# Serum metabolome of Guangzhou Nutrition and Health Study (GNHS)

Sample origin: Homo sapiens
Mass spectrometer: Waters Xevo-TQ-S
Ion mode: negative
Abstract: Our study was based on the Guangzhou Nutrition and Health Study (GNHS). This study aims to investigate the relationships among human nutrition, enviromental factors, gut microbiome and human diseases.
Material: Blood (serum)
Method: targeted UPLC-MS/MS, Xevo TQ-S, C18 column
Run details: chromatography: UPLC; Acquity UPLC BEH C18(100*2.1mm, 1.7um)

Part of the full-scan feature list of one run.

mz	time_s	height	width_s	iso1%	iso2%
284.000	219	4.5e2	2	-	-
268.000	220	2.1e4	2	-	-
264.000	220	1.7e4	1	-	-
264.000	224	5.5e4	4	-	-
320.096	227	3.4e5	2	-	-
313.900	228	8.6e4	3	-	-
288.800	232	1.4e5	3	-	-
237.800	232	1.4e5	3	-	-
283.800	232	3.6e4	2	-	-
265.000	232	2.4e4	3	-	-
208.000	233	3.7e4	3	-	-
284.000	234	9.0e3	2	-	-
265.000	238	1.6e4	1	-	-
264.000	238	1.1e4	1	-	-
208.000	239	6.5e3	2	-	-
265.000	242	4.5e5	2	-	-
264.000	242	1.9e4	3	-	-
284.000	250	1.7e4	3	-	-
268.000	251	4.0e6	3	-	-
208.000	251	6.4e2	1	-	-
265.000	251	4.9e6	2	-	-
264.000	254	1.7e4	4	-	-
253.900	255	4.0e3	1	-	-
252.000	257	9.2e4	5	-	-
355.100	258	1.5e4	3	-	-
237.800	258	2.8e6	3	-	-
268.000	258	7.9e3	2	-	-
253.900	261	3.4e3	1	-	-
264.000	262	1.9e4	2	-	-
